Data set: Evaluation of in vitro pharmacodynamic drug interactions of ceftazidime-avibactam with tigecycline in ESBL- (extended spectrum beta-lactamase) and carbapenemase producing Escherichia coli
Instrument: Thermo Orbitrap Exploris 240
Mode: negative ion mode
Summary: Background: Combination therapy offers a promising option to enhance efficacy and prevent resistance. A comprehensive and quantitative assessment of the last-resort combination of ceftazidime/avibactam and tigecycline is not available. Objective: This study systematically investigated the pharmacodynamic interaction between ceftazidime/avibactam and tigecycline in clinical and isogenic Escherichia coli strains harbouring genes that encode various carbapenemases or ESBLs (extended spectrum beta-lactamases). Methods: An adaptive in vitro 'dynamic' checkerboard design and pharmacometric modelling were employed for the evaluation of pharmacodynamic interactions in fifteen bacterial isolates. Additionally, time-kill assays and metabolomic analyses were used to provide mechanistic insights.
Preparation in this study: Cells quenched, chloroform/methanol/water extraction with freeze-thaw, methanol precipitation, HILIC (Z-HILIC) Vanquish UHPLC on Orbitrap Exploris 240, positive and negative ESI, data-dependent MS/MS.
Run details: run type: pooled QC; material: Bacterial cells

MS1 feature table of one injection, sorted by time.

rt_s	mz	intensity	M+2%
99	247.0588	1.2e5	-
99	136.8918	1.1e5	-
99	352.2975	7.1e4	-
99	181.9920	6.0e5	-
99	186.1138	2.6e5	-
99	137.0246	1.7e5	-
99	285.1126	1.5e5	-
99	235.1215	1.1e5	-
99	422.2320	7.4e4	-
100	141.0171	9.6e5	-
101	196.0712	1.5e5	-
101	171.8321	1.8e5	-
101	183.8983	8.0e4	-
102	163.0403	1.4e6	-
102	134.8948	3.3e5	-
102	91.0554	3.0e5	-
102	138.8603	9.6e4	-
102	175.0978	7.3e4	-
102	132.8680	2.0e6	-
102	134.8650	1.1e6	-
102	133.9919	4.1e5	-
102	112.0172	3.5e5	-
102	245.0294	3.1e5	-
102	208.9186	2.8e5	-
102	210.9165	1.5e5	-
102	261.0033	1.5e5	-
102	193.0232	1.3e5	-
102	269.0703	8.5e4	-
103	134.8663	5.4e5	-
103	136.8634	5.1e5	-
103	153.0229	9.4e4	-
104	106.0412	1.3e6	-
105	132.8680	1.9e6	-
105	169.8338	5.7e5	-
105	145.0872	2.4e5	-
106	285.1458	2.0e5	-
106	163.0840	9.7e4	-
106	180.0338	7.1e5	5
106	163.0767	8.7e4	-
107	157.8720	1.1e5	-
107	173.0206	1.0e5	-
107	315.0948	9.3e4	-
108	155.8744	4.8e5	-
108	159.8697	9.1e4	-
108	136.8633	4.1e5	-
108	254.2208	2.0e5	-
109	181.0178	1.1e5	-
109	233.1046	2.7e5	-
111	271.1666	1.6e5	-
111	253.2175	1.2e6	-
111	166.0512	1.5e5	-
111	269.2488	9.3e4	-
111	255.9899	8.2e4	-
112	156.9911	3.5e5	-
112	267.0922	1.2e5	-
112	263.0442	8.0e4	-
112	203.9397	7.3e4	-
113	277.1559	9.7e4	-
113	100.9337	7.6e4	-
114	203.0352	3.3e5	-
114	214.1451	1.4e5	-
115	76.5000	7.9e4	-
116	106.0412	8.0e5	-
116	378.2173	4.4e5	-
116	376.1652	2.9e5	-
116	378.1622	9.8e4	-
116	210.9318	7.1e4	-
117	342.2403	7.1e5	-
118	141.0171	1.4e6	-
118	208.9348	1.7e5	-
118	380.2144	1.3e5	-
118	170.8334	8.1e4	-
119	61.0182	2.2e6	-
119	405.2363	3.7e5	-
119	168.9996	8.7e4	-
119	182.9217	8.0e4	-
120	180.9238	2.4e5	-
120	147.0123	1.1e5	-
120	232.9249	1.1e5	-
121	329.1529	1.3e5	-
122	106.0412	1.5e6	-
122	65.0146	5.0e5	-
122	171.8320	2.5e5	-
122	109.0409	1.4e5	-
122	124.0518	9.8e4	-
122	107.0365	9.1e4	-
122	145.0523	9.0e4	-
122	338.1614	7.7e4	-
122	167.8369	7.1e5	-
122	132.0569	7.6e4	-
123	169.8338	6.3e5	-
123	203.9397	1.2e5	-
123	85.9997	9.7e4	-
124	146.9662	4.5e5	-
124	173.8293	9.7e4	-
124	194.8559	8.5e4	-
124	320.0738	1.2e5	-
124	277.1559	8.6e4	-
125	124.9915	1.2e6	-
125	171.0679	1.0e5	-
